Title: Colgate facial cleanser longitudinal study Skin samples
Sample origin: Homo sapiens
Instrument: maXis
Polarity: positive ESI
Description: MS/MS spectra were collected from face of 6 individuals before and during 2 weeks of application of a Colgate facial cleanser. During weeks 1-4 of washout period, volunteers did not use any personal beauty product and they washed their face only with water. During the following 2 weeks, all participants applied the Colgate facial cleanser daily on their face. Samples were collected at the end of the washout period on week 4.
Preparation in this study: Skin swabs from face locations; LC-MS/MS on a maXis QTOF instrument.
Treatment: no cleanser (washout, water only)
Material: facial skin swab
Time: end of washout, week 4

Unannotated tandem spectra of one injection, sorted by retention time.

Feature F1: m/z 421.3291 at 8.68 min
97.066=137,113.064=97,119.089=72,121.108=72,151.145=89,193.187=65,199.105=68,222.054=97,225.119=79,239.173=86,242.127=71,251.124=72,263.159=82,267.168=105,321.232=105,419.197=76,419.318=72,421.331=999.

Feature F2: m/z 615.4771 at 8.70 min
91.057=31,123.080=28,163.149=34,196.102=36,209.071=37,231.097=27,247.171=27,333.171=43,349.190=30,360.228=31,361.250=33,368.257=33,411.359=233,412.368=137,558.402=28,597.458=43,613.463=59,615.480=999.

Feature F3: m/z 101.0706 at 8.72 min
100.073=155,100.112=196,101.036=240,101.071=999,101.110=150.

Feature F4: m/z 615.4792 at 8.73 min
101.058=24,127.145=29,181.086=23,193.092=25,233.114=22,251.093=25,291.236=32,331.150=30,333.167=24,333.199=28,357.210=30,358.258=32,411.367=81,583.521=35,599.410=24,612.492=24,613.471=67,615.481=999.

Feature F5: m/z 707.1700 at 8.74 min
87.042=274,89.062=307,99.080=265,211.087=406,217.108=352,264.083=270,371.095=282,371.241=270,373.120=278,447.123=278,447.974=278,539.363=307,579.991=738,704.548=485,705.017=299,705.447=609,705.510=999,707.171=576.

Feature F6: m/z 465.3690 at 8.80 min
97.065=145,99.042=138,107.081=116,137.097=128,165.089=101,179.144=111,193.112=101,195.138=99,211.167=124,223.060=134,236.134=109,237.110=126,241.106=122,415.815=109,445.286=147,448.377=120,449.415=138,465.363=999.

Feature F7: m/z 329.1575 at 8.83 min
109.112=123,137.058=157,171.017=29,181.085=95,192.149=86,205.063=26,253.000=112,255.114=108,277.214=196,293.278=40,311.220=51,327.187=123,329.155=999.

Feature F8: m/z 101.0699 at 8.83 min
100.074=193,101.073=999.

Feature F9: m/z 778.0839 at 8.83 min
99.081=131,101.097=237,117.090=257,157.129=135,175.134=224,233.177=145,239.977=83,429.949=85,434.946=102,541.962=104,693.992=999,694.977=157,736.048=353,775.503=94,775.593=253,776.525=87,776.583=269,778.083=586.

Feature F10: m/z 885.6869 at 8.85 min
113.135=177,114.136=152,117.091=248,159.136=133,171.174=477,175.139=111,183.105=111,229.218=759,230.219=139,233.174=180,247.232=116,255.230=419,287.256=999,288.264=149,843.979=102,845.006=99,883.625=204,885.686=226.

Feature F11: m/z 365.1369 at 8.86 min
133.101=80,155.102=74,177.122=84,228.095=80,237.108=74,249.196=110,250.128=69,253.102=140,267.084=60,280.199=57,291.205=71,305.247=102,307.194=71,326.341=62,345.236=81,347.336=68,363.222=169,365.139=999.

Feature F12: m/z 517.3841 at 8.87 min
118.093=139,123.123=126,165.050=139,233.117=571,233.165=111,234.123=128,235.133=265,253.111=115,253.157=115,261.151=117,264.265=106,271.124=124,369.245=98,455.411=106,461.267=111,515.149=106,515.374=437,517.390=999.

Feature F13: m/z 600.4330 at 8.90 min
81.030=156,115.072=122,115.111=346,116.113=104,117.090=289,173.154=999,174.155=144,175.134=151,231.200=211,233.172=176,243.173=93,289.239=105,317.171=191,319.180=89,329.157=115,371.233=97,429.284=103,600.425=181.

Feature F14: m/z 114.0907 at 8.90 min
113.074=163,114.064=130,114.091=999.

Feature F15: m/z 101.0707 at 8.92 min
100.071=210,100.111=440,101.073=999.

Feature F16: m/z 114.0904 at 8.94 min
113.065=295,113.105=103,114.089=999.

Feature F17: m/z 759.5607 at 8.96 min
85.068=21,115.076=37,118.090=19,124.084=20,203.124=28,255.226=19,256.233=19,301.139=26,501.278=25,661.447=20,755.595=22,756.486=29,756.595=23,756.993=27,757.511=29,757.560=32,757.595=30,759.559=999.

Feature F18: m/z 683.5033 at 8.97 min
87.049=77,111.078=118,133.088=81,153.000=70,163.075=62,175.133=68,229.149=85,259.240=56,265.250=62,281.270=59,310.157=82,329.236=58,440.212=74,447.290=74,597.944=83,628.527=67,681.570=183,683.506=999.

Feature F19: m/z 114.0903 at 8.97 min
113.056=219,114.091=999,114.248=24.

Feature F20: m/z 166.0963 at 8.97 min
120.079=99,166.096=999.

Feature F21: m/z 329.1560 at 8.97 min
163.111=73,168.151=104,171.010=66,174.984=95,177.053=136,197.073=32,209.118=63,251.124=66,255.119=157,293.207=65,293.289=61,307.211=66,327.141=191,327.167=75,329.155=999.

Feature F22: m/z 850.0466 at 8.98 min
117.095=40,173.113=34,173.157=28,232.926=29,281.248=47,283.261=29,297.935=32,323.200=30,563.967=44,583.979=36,635.982=32,675.981=129,807.919=47,808.012=999,809.009=199,810.015=38,846.613=118,847.610=63.

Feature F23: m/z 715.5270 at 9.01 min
115.076=37,177.121=35,179.092=34,193.123=33,203.127=73,229.138=37,233.169=46,237.152=35,255.228=52,259.155=31,267.228=34,285.277=33,306.251=36,382.192=41,487.318=55,488.331=35,601.465=36,715.536=999.

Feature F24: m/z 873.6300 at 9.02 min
115.070=116,125.097=93,167.102=101,173.132=96,195.167=86,197.067=83,241.173=127,265.184=87,271.143=84,277.258=86,337.130=100,355.074=91,359.945=84,391.248=106,477.422=83,565.356=104,871.693=153,873.620=999.

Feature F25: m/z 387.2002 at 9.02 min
97.071=205,137.045=373,149.041=261,167.054=514,177.091=271,226.044=313,261.213=205,285.167=280,293.203=187,305.252=275,311.122=233,316.078=303,355.069=303,385.246=462,385.282=205,385.344=756,385.402=266,387.198=999.

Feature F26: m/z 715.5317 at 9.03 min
87.048=28,103.075=24,186.132=35,203.128=34,203.156=31,231.202=23,233.183=26,236.169=24,251.164=25,255.227=34,297.277=29,387.200=27,405.339=24,423.301=34,487.322=37,713.486=36,713.568=25,715.533=999.

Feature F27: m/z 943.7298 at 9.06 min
101.094=135,113.127=297,117.090=290,118.094=157,171.172=262,175.132=180,203.126=152,229.214=999,230.219=163,233.173=160,247.221=277,287.251=593,291.215=159,345.294=182,349.248=130,363.303=132,403.339=247,943.723=306.

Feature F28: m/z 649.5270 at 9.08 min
87.080=66,115.116=93,117.090=232,171.138=108,173.121=67,173.155=220,175.130=131,176.135=63,193.124=62,203.125=64,255.230=999,256.233=295,257.149=61,257.239=62,267.226=75,323.150=75,631.527=61,647.441=75.

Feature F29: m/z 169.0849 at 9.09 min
109.061=178,169.086=999.

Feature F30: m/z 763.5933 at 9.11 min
87.042=159,88.048=78,115.075=202,117.092=368,175.136=309,201.189=72,203.126=184,204.129=78,217.135=83,233.172=308,247.172=112,281.247=999,282.249=200,291.223=123,292.220=100,295.264=90,433.095=94,722.032=77.

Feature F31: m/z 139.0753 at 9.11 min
138.103=320,139.073=999,139.110=156.

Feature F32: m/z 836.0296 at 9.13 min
101.097=263,115.074=241,115.112=169,117.091=484,175.133=445,186.125=169,233.175=675,255.233=172,269.253=270,283.263=477,317.934=158,465.329=163,563.968=153,675.964=279,675.997=278,808.005=485,810.021=160,836.031=999.

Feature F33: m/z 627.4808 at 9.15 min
115.111=69,117.087=58,148.122=68,157.120=77,173.155=218,175.133=323,197.116=59,200.145=66,281.241=66,291.212=122,316.084=59,329.149=66,427.313=60,601.432=57,606.549=57,624.054=100,625.470=127,627.477=999.

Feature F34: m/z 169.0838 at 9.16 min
81.068=867,99.044=396,106.063=999,111.044=867,151.077=641,152.082=320.

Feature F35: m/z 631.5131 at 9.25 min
101.056=107,133.097=72,158.126=58,166.124=91,179.064=65,201.191=74,219.206=146,227.204=58,233.086=68,237.217=70,249.166=72,269.252=101,281.245=999,282.256=204,312.325=69,372.104=61,628.423=65,631.506=80.

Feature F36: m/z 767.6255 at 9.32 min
117.090=516,169.192=148,175.133=421,197.232=152,227.235=835,228.236=305,233.172=784,251.185=173,255.269=211,283.264=155,285.278=999,286.282=293,297.268=165,343.319=425,344.326=257,407.301=225,425.309=170,765.089=287.

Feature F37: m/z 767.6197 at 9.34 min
101.093=227,113.060=126,117.089=743,159.141=167,175.135=511,187.094=124,227.237=566,228.235=170,233.174=752,234.177=205,257.251=140,283.266=184,285.276=999,286.281=200,349.259=153,466.331=140,483.360=141,691.500=135.

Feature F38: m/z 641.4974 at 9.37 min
115.113=57,133.085=40,185.146=36,189.122=37,199.181=48,227.204=35,234.943=36,270.259=52,278.214=40,291.223=39,295.223=36,369.180=40,425.283=36,581.419=36,608.568=53,613.432=51,639.515=75,641.494=999.

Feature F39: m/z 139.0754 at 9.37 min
138.067=197,138.103=290,139.074=999,139.104=282.

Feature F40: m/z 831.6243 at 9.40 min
87.044=999,101.058=146,101.094=230,115.077=166,117.088=262,145.089=174,175.129=339,203.125=437,233.170=259,261.171=329,262.172=152,279.174=192,283.259=127,291.213=429,309.275=169,418.247=116,483.349=120,828.657=265.

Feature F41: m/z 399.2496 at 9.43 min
96.086=138,98.984=133,124.086=182,125.101=182,177.166=83,192.153=135,199.072=364,236.201=122,269.217=117,283.184=154,299.168=245,300.172=237,337.257=135,361.274=104,396.433=104,397.214=94,397.428=263,399.245=999.

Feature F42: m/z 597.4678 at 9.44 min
93.062=75,117.089=240,124.113=95,125.096=88,175.131=89,203.128=176,266.243=95,268.265=101,297.074=115,299.058=120,299.263=88,315.283=92,341.271=94,369.284=77,509.312=89,576.532=98,595.434=119,597.469=999.

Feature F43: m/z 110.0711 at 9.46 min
109.073=250,110.071=999.

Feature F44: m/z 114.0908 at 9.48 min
113.062=410,114.090=999,114.416=139.

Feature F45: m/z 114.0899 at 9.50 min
96.081=89,114.091=999.

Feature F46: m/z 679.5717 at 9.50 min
87.097=196,115.111=455,117.090=999,173.153=620,175.132=636,193.150=225,195.096=185,197.223=295,232.198=176,233.174=846,234.170=170,255.263=601,313.306=882,314.315=200,367.275=185,371.351=293,597.951=270,677.423=308.

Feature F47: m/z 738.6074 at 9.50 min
145.082=36,168.104=34,169.198=36,175.074=38,175.131=77,197.231=32,221.139=36,224.174=41,227.203=63,283.263=999,284.265=128,285.270=77,301.061=36,329.221=43,523.422=34,736.497=46,736.562=54,738.612=551.

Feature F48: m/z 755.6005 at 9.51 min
95.083=65,101.095=64,115.075=216,151.109=82,157.119=92,175.133=322,228.203=66,233.172=91,239.076=82,246.871=90,247.119=65,291.205=97,366.141=84,421.335=70,484.357=67,581.407=89,752.653=65,755.597=999.

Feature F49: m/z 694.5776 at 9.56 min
115.074=69,118.092=79,137.058=57,145.085=78,169.195=72,175.137=83,213.176=59,227.203=70,237.215=67,257.205=57,267.174=58,283.265=999,284.264=500,285.275=64,506.357=83,617.453=58,677.553=66,694.578=400.

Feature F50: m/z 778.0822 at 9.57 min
115.077=52,161.118=90,175.131=97,175.989=52,241.228=69,257.934=48,297.930=54,298.282=62,313.953=59,429.963=111,449.955=52,541.962=59,561.946=133,693.990=999,694.996=160,707.316=52,736.037=270,778.085=260.

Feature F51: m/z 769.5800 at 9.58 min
87.040=54,99.078=72,117.089=239,157.124=71,194.982=52,199.208=48,225.188=72,226.031=49,253.218=78,278.214=50,295.989=48,317.206=52,349.332=47,466.374=52,766.621=131,767.585=70,767.620=61,769.584=999.

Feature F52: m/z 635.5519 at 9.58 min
99.118=334,117.090=302,149.107=212,160.148=273,187.133=273,211.247=310,213.176=224,227.195=999,239.130=241,255.229=261,269.246=236,269.293=249,283.227=277,283.258=359,327.330=591,328.343=265,633.452=310,633.517=412.

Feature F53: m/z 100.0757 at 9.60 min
84.153=55,100.074=999.

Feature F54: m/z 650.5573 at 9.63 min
87.046=98,97.068=88,117.091=93,133.091=131,179.112=95,213.924=83,255.232=77,256.962=85,261.256=79,278.206=76,283.262=999,284.263=98,295.246=81,329.152=143,353.156=119,633.545=95,647.442=132,648.525=130.

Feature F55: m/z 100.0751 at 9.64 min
100.075=999,100.112=214.

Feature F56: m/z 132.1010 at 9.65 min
109.018=177,132.103=999.

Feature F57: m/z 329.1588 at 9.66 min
123.076=223,199.097=230,201.071=143,233.185=212,241.214=139,247.238=226,248.147=160,260.105=195,265.131=115,265.219=80,282.209=205,282.284=202,283.889=171,294.216=205,309.193=132,309.277=171,327.178=160,329.155=999.

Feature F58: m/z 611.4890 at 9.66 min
99.047=28,117.090=39,165.089=36,200.180=32,221.127=37,226.884=46,251.067=26,283.257=41,285.263=25,295.249=26,297.302=39,313.147=27,404.209=27,534.270=25,590.560=27,609.467=39,609.524=27,611.493=999.

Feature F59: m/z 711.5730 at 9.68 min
115.113=307,116.077=98,117.091=362,173.150=222,175.137=291,177.099=105,203.173=101,227.199=120,231.191=98,233.168=112,233.181=146,241.220=98,581.423=142,663.512=107,709.426=94,709.460=102,709.541=134,711.570=999.

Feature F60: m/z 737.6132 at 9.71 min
101.091=165,133.088=208,175.133=442,197.229=274,233.173=220,251.187=210,255.269=858,263.186=191,291.216=191,313.310=999,314.311=399,329.302=191,345.059=168,371.349=385,423.299=165,425.317=231,429.390=177,735.465=387.

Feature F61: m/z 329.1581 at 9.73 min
98.986=202,99.042=152,139.113=195,167.104=195,181.093=177,187.111=262,211.098=117,245.882=163,255.121=177,263.900=159,283.150=276,286.075=159,286.988=266,295.149=120,311.193=159,327.141=266,327.254=174,329.159=999.

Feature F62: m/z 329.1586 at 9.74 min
100.077=162,115.075=116,177.127=81,180.116=35,183.053=57,194.860=108,220.151=132,251.001=83,270.283=185,278.006=37,282.282=79,283.147=112,286.102=122,292.189=95,311.214=189,327.182=195,329.159=999.

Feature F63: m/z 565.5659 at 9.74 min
101.092=170,123.080=154,128.149=179,140.043=199,157.130=197,175.129=225,227.202=321,228.210=154,233.174=147,262.256=144,281.290=493,282.278=999,299.304=312,309.325=385,310.306=946,325.241=170,327.334=557,565.559=985.

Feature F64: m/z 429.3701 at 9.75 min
95.084=246,97.064=314,137.090=327,163.109=291,165.091=999,177.091=367,209.119=291,234.158=251,241.090=260,295.193=273,331.281=332,359.288=287,371.181=273,372.326=255,373.325=251,409.260=242,411.366=529,427.288=251.

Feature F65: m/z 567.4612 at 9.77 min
95.086=67,169.088=74,201.073=80,203.127=70,209.124=75,212.143=75,263.254=73,281.292=136,282.274=459,299.301=152,309.327=221,310.307=490,311.309=133,313.162=90,327.331=145,531.470=77,565.568=516,567.454=999.

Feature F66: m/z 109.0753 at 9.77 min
109.077=999,109.099=147.

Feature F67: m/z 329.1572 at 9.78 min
109.102=163,133.099=143,141.083=177,152.115=94,161.141=174,210.157=165,223.170=143,249.184=154,251.121=116,251.160=89,269.038=130,272.161=116,281.892=105,283.902=112,294.150=107,311.222=80,327.269=123,329.157=999.

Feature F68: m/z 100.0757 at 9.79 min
100.075=999,100.108=511,100.518=44.

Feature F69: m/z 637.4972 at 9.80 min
95.086=65,107.082=38,149.082=47,175.137=53,176.137=42,180.081=56,237.103=56,272.197=49,287.068=37,290.244=44,337.108=44,351.135=40,359.321=44,365.119=47,407.306=44,421.193=40,635.325=40,637.500=999.

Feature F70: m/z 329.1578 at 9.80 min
99.044=98,99.121=98,111.082=127,123.039=127,151.070=88,175.107=69,176.072=115,181.158=71,193.117=148,242.864=123,250.990=86,253.185=108,255.117=100,256.124=106,261.218=123,293.208=65,311.225=77,329.159=999.

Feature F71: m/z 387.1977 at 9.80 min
115.075=89,169.087=175,171.016=152,183.054=139,223.068=86,225.041=309,237.147=245,253.002=159,299.058=101,312.147=142,331.226=162,341.188=106,342.201=89,371.214=96,385.175=162,385.255=319,385.289=170,387.199=999.

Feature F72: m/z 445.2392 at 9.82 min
109.101=683,141.089=828,154.059=631,163.072=723,169.077=828,225.068=658,238.143=723,315.124=421,348.189=526,359.021=539,360.034=355,366.200=500,400.238=552,429.083=526,443.185=447,443.222=578,443.299=999,443.344=973.

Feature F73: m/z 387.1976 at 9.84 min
119.083=262,129.096=303,137.094=257,235.160=232,237.121=363,249.107=247,251.005=182,253.011=232,257.133=237,262.044=237,298.866=242,299.058=353,309.203=192,339.340=242,341.189=424,385.183=999,385.221=424,385.272=394.

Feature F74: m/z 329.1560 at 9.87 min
99.045=251,155.107=88,165.134=100,166.122=125,197.083=134,197.104=75,207.062=75,263.195=136,269.131=84,273.721=38,281.898=144,287.311=88,327.130=90,327.176=119,327.249=67,329.161=999.
